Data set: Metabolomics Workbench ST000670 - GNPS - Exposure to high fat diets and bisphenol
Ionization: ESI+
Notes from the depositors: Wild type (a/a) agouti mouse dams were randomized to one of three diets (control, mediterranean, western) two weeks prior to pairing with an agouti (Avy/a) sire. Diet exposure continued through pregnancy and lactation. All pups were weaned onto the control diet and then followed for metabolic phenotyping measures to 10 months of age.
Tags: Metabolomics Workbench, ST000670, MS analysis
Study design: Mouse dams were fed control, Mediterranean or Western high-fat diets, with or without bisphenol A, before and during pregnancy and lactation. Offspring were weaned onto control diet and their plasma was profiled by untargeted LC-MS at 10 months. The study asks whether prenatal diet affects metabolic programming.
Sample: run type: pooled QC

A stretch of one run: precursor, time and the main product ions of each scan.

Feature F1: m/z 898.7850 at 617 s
<pre>
261.2205 | 5
263.2362 | 10
265.2518 | 5
337.2729 | 7
339.2885 | 8
575.5004 | 9
599.4974 | 91
601.0993 | 6
601.5123 | 100
602.5479 | 8
603.1161 | 8
603.5272 | 25
625.5149 | 8
627.5305 | 4
863.7429 | 16
881.7499 | 93
895.9008 | 8
898.7753 | 64
</pre>

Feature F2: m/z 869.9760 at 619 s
<pre>
573.4855 | 5
575.5042 | 4
577.5161 | 4
599.5005 | 12
837.7298 | 4
855.7400 | 100
</pre>

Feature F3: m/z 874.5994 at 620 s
<pre>
261.2205 | 6
262.2238 | 5
573.4834 | 13
574.4895 | 39
575.4969 | 66
576.5052 | 78
577.5099 | 100
578.5205 | 54
579.5234 | 51
599.5012 | 20
600.5053 | 75
601.5094 | 94
602.5204 | 13
603.5237 | 16
839.7344 | 11
857.7474 | 73
871.9685 | 7
</pre>

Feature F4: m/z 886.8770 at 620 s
<pre>
587.5014 | 65
589.5161 | 100
591.5298 | 4
599.5014 | 34
601.5168 | 66
869.7555 | 27
</pre>

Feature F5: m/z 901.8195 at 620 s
<pre>
576.5027 | 8
577.5068 | 10
578.5109 | 9
587.5001 | 12
589.5154 | 18
597.8610 | 31
599.4974 | 19
600.5029 | 42
601.5098 | 94
602.5153 | 100
603.5237 | 88
604.5279 | 81
605.5389 | 26
606.5414 | 20
613.8889 | 15
626.5193 | 6
627.5219 | 12
628.5276 | 12
866.7519 | 10
884.7660 | 92
886.7782 | 8
898.8991 | 6
</pre>

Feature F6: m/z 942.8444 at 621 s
<pre>
88.1131 | 19
597.8611 | 2
599.4979 | 1
600.4995 | 3
601.5086 | 5
602.5130 | 7
603.5219 | 6
604.5250 | 6
605.5377 | 2
606.5408 | 1
613.8893 | 1
627.5233 | 1
628.5258 | 1
884.7617 | 4
901.7907 | 11
942.8414 | 100
</pre>

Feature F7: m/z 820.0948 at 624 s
<pre>
495.4355 | 19
523.4703 | 100
551.5023 | 50
579.5330 | 13
796.7318 | 60
</pre>

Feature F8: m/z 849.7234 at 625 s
<pre>
548.4734 | 4
549.4838 | 66
550.4872 | 72
551.4993 | 52
552.5024 | 60
575.4988 | 89
576.5024 | 100
577.5147 | 41
578.5175 | 48
603.5322 | 19
604.5353 | 36
832.7432 | 12
847.0477 | 6
</pre>

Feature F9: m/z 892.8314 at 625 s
<pre>
88.1134 | 28
549.4899 | 5
550.4893 | 9
551.4995 | 4
552.5034 | 6
563.4950 | 2
564.5028 | 2
566.5165 | 2
575.4984 | 11
576.5031 | 22
577.5155 | 6
578.5183 | 6
581.5092 | 2
601.5167 | 2
603.5233 | 3
604.5347 | 3
605.5451 | 2
863.7657 | 38
892.8243 | 100
</pre>

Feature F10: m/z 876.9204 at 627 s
<pre>
263.2361 | 4
575.5010 | 39
576.5033 | 84
577.5073 | 94
578.5182 | 78
579.5216 | 74
601.5171 | 34
602.5189 | 86
603.5218 | 100
604.5363 | 12
605.5383 | 14
841.7517 | 6
859.7626 | 36
873.9777 | 6
</pre>

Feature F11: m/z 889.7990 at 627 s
<pre>
59.0624 | 6
575.5018 | 33
576.5045 | 79
577.5090 | 100
578.5198 | 76
579.5237 | 78
601.5162 | 25
602.5208 | 84
603.5240 | 92
604.5357 | 8
605.5389 | 10
859.7644 | 6
889.7911 | 76
</pre>

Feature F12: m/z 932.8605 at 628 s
<pre>
102.1282 | 28
287.2372 | 5
337.2739 | 4
339.2923 | 7
341.3041 | 4
577.5178 | 24
601.5197 | 4
603.5338 | 100
605.5520 | 4
623.5026 | 17
625.5180 | 41
627.5314 | 19
651.5327 | 16
907.7730 | 14
924.8008 | 40
932.8569 | 85
</pre>

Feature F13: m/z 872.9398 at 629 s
<pre>
369.3510 | 49
551.5050 | 11
573.4838 | 26
574.5012 | 4
575.4988 | 100
577.5195 | 20
599.5007 | 71
601.5151 | 25
688.5991 | 15
855.7428 | 30
</pre>

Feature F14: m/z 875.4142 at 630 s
<pre>
263.2365 | 7
574.4893 | 5
575.4996 | 100
576.5032 | 63
577.5142 | 82
578.5182 | 60
601.5148 | 93
602.5192 | 73
603.5338 | 11
604.5342 | 14
840.7493 | 5
857.7548 | 5
858.7587 | 30
872.9767 | 5
</pre>

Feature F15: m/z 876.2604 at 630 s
<pre>
575.5016 | 42
576.5048 | 93
577.5126 | 64
578.5196 | 86
579.5243 | 26
601.5176 | 39
602.5204 | 100
603.5252 | 35
604.5352 | 8
858.7604 | 9
859.7623 | 7
</pre>

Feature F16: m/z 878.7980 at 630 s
<pre>
575.4998 | 11
576.5045 | 25
577.5103 | 28
578.5173 | 34
579.5220 | 23
580.5270 | 9
581.5294 | 6
601.5170 | 9
602.5199 | 27
603.5241 | 23
604.5265 | 13
605.5298 | 9
861.7689 | 3
876.7908 | 3
878.7971 | 100
</pre>

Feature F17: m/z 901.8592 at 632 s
<pre>
263.2364 | 6
339.2884 | 5
576.5038 | 7
577.5164 | 16
578.5197 | 26
599.5004 | 32
600.5034 | 51
601.5139 | 77
602.5170 | 100
603.5300 | 66
604.5327 | 86
605.5489 | 10
606.5490 | 17
627.5321 | 15
628.5354 | 33
866.7635 | 13
884.7717 | 76
898.9114 | 8
</pre>

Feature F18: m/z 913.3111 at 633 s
<pre>
264.2678 | 4
591.5326 | 12
592.5366 | 12
608.8586 | 10
609.8643 | 12
610.8691 | 10
611.8764 | 7
625.5167 | 5
894.8599 | 10
895.8627 | 23
896.7751 | 5
905.7535 | 100
913.3190 | 52
</pre>

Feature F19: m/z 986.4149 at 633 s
<pre>
102.1281 | 11
984.8881 | 100
986.4150 | 22
</pre>

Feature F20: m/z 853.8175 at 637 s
<pre>
239.2360 | 4
549.4841 | 7
551.4981 | 60
552.5035 | 31
553.5081 | 49
554.5099 | 35
577.5139 | 94
578.5202 | 47
579.5237 | 100
580.5261 | 76
605.5441 | 5
</pre>

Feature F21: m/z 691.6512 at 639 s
<pre>
369.3510 | 83
370.3546 | 100
</pre>

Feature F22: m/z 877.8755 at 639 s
<pre>
265.2522 | 7
575.5002 | 18
576.5031 | 31
577.5127 | 90
578.5163 | 90
579.5295 | 21
580.0910 | 8
580.5315 | 23
603.5286 | 74
604.5326 | 100
605.5524 | 4
606.5452 | 8
860.7715 | 20
874.9861 | 8
</pre>

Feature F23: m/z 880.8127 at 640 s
<pre>
265.2517 | 2
575.5007 | 3
576.5040 | 6
577.5148 | 28
578.5187 | 51
579.5238 | 20
580.5278 | 27
581.5296 | 13
603.5313 | 18
604.5350 | 37
605.5380 | 10
606.5417 | 15
607.5452 | 9
880.8100 | 100
</pre>

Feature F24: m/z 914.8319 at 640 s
<pre>
264.2679 | 12
577.5103 | 10
578.5187 | 21
579.5226 | 42
580.5266 | 56
581.5282 | 34
591.5296 | 11
601.5161 | 20
603.5310 | 8
604.5346 | 11
605.5400 | 25
606.5399 | 35
607.5436 | 23
614.6205 | 15
615.5292 | 29
617.5480 | 19
627.5300 | 8
641.5461 | 5
880.8115 | 100
881.7495 | 16
896.8732 | 95
897.7894 | 8
</pre>

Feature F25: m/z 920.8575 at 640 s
<pre>
88.1134 | 21
578.5200 | 2
917.8240 | 43
920.8574 | 100
</pre>

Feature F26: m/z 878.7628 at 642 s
<pre>
575.5003 | 6
576.5048 | 18
577.5137 | 45
578.5201 | 94
579.5236 | 100
580.5351 | 16
581.5388 | 16
603.5328 | 17
604.5362 | 64
605.5399 | 77
861.7768 | 6
</pre>

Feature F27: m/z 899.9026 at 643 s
<pre>
575.5018 | 5
576.5062 | 15
577.5137 | 40
578.5212 | 87
579.5249 | 100
580.5370 | 18
581.5386 | 16
600.5041 | 5
603.5332 | 17
604.5358 | 62
605.5402 | 77
878.8044 | 48
</pre>

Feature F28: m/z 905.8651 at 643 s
<pre>
575.4986 | 5
576.5044 | 6
577.5123 | 4
601.5152 | 29
602.5200 | 14
603.5287 | 90
604.5315 | 56
605.5404 | 100
606.5438 | 63
607.5533 | 26
608.5585 | 21
629.5451 | 5
631.5557 | 5
632.5616 | 6
888.7944 | 11
</pre>

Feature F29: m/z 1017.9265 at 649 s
<pre>
369.3511 | 52
605.5475 | 7
653.5491 | 7
655.5634 | 8
657.5814 | 2
937.8152 | 6
954.8423 | 35
1017.9323 | 100
</pre>

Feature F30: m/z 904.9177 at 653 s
<pre>
265.2519 | 7
575.4995 | 8
577.5142 | 31
603.5273 | 100
604.5565 | 6
605.1345 | 8
605.5423 | 94
606.5788 | 15
606.9506 | 4
607.1504 | 10
607.3447 | 5
607.5566 | 20
631.5599 | 37
887.7988 | 20
901.9263 | 8
</pre>

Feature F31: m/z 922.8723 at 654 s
<pre>
88.1130 | 12
603.5323 | 4
605.5432 | 5
620.5655 | 8
919.8339 | 100
922.8691 | 93
</pre>

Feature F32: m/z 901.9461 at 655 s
<pre>
577.5154 | 95
579.5314 | 98
602.5156 | 6
603.5317 | 4
604.5335 | 5
605.5463 | 100
878.8107 | 13
</pre>

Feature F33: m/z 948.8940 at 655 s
<pre>
88.1129 | 7
909.7813 | 100
948.8864 | 57
</pre>

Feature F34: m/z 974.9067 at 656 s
<pre>
88.1132 | 17
873.7764 | 2
948.8837 | 1
962.8134 | 33
962.8973 | 6
974.9033 | 100
</pre>

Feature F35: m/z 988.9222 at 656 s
<pre>
102.1283 | 20
962.8141 | 7
974.9021 | 100
988.9178 | 100
</pre>

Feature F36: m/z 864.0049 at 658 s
<pre>
383.3291 | 5
478.3863 | 31
563.5370 | 47
564.5405 | 93
577.5161 | 14
578.5233 | 26
579.5323 | 4
589.5506 | 46
590.5549 | 100
591.5469 | 8
604.5424 | 4
846.7919 | 29
</pre>

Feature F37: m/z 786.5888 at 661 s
<pre>
184.0729 | 20
369.3512 | 55
786.5956 | 100
</pre>

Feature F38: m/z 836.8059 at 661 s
<pre>
537.5209 | 55
551.5001 | 5
563.5371 | 100
577.5160 | 15
786.5967 | 23
819.7755 | 14
836.8017 | 56
</pre>

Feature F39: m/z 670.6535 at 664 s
<pre>
369.3513 | 57
370.3553 | 100
371.3584 | 68
</pre>

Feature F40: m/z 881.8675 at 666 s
<pre>
552.5032 | 5
579.5317 | 52
580.5351 | 100
607.5626 | 27
608.5665 | 61
</pre>

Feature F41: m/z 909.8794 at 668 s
<pre>
577.5165 | 12
579.5294 | 17
580.5350 | 22
605.5468 | 80
606.5507 | 20
607.5596 | 100
608.5625 | 55
609.5697 | 21
610.5736 | 16
633.5776 | 15
635.5902 | 12
636.5960 | 20
906.8459 | 8
</pre>

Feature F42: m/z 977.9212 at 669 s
<pre>
88.1132 | 6
911.7991 | 100
977.9203 | 52
</pre>

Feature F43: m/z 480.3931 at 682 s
<pre>
88.1124 | 18
89.1160 | 7
149.0229 | 100
167.0330 | 5
279.1581 | 5
391.2820 | 13
480.3930 | 7
</pre>

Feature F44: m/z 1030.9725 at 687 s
<pre>
575.5005 | 26
603.5306 | 37
659.5932 | 16
661.6077 | 56
663.6253 | 35
687.6251 | 32
960.8897 | 100
1030.9609 | 57
</pre>

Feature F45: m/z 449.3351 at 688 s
<pre>
59.0622 | 15
163.1099 | 4
165.0915 | 19
191.1064 | 5
205.1220 | 4
401.3432 | 4
429.3712 | 100
449.3415 | 16
</pre>

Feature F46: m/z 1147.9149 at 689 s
<pre>
468.3547 | 5
631.4667 | 5
685.5516 | 2
701.5461 | 7
703.5615 | 7
979.8063 | 13
991.8611 | 39
1147.9214 | 100
</pre>

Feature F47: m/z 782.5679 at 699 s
<pre>
149.0234 | 24
167.0316 | 1
184.0723 | 18
279.1578 | 1
391.2840 | 4
599.4984 | 2
723.4916 | 1
782.5635 | 100
</pre>

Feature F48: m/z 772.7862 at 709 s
<pre>
184.0730 | 10
279.2309 | 5
298.2711 | 8
475.5214 | 44
478.3868 | 59
492.5475 | 7
531.5168 | 3
545.5273 | 4
643.6357 | 4
755.7607 | 80
772.7860 | 100
</pre>

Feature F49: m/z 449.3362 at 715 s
<pre>
59.0628 | 100
386.3510 | 4
</pre>

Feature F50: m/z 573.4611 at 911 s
<pre>
59.0621 | 28
384.3180 | 2
415.2736 | 3
471.1914 | 2
513.2103 | 1
538.4844 | 2
556.4185 | 2
573.4651 | 100
</pre>

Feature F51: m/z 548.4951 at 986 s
<pre>
107.0501 | 7
149.0594 | 34
163.1117 | 7
167.0698 | 19
419.3515 | 81
451.3587 | 6
468.3868 | 9
475.4141 | 100
507.2630 | 4
531.4096 | 9
531.4760 | 11
548.5026 | 72
</pre>

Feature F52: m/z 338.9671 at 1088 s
<pre>
98.9758 | 16
116.9866 | 7
158.9963 | 8
172.9426 | 8
177.0056 | 21
190.9539 | 11
192.9486 | 11
195.0174 | 41
198.9874 | 7
210.9616 | 7
237.0267 | 58
237.0616 | 10
250.9726 | 11
251.0425 | 7
256.9652 | 19
274.9734 | 50
276.2054 | 8
292.9851 | 100
296.9986 | 8
316.0077 | 7
335.0278 | 10
338.9666 | 54
</pre>

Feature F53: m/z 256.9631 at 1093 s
<pre>
98.9766 | 47
112.9244 | 14
116.9860 | 31
130.9323 | 17
131.0808 | 16
134.9968 | 16
153.0086 | 10
164.0813 | 8
172.9451 | 17
173.1283 | 100
177.0449 | 16
190.9538 | 25
195.0193 | 13
208.9652 | 41
214.9655 | 10
215.1427 | 18
232.9626 | 11
232.9715 | 9
240.1344 | 11
240.1481 | 13
250.9753 | 34
256.9636 | 39
</pre>

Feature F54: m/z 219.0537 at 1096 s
<pre>
54.9876 | 6
56.9677 | 8
71.9529 | 7
98.9756 | 100
116.9860 | 40
134.9964 | 31
153.0075 | 10
158.9963 | 8
159.0305 | 9
177.0067 | 26
177.0427 | 32
195.0175 | 48
195.0538 | 33
</pre>

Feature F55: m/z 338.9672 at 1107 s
<pre>
98.9756 | 9
158.9959 | 7
177.0058 | 16
195.0175 | 31
208.9651 | 5
237.0281 | 22
237.0633 | 6
250.9775 | 8
256.9645 | 7
274.9749 | 34
279.0391 | 5
292.9852 | 100
316.0027 | 4
335.0324 | 6
338.9667 | 41
</pre>
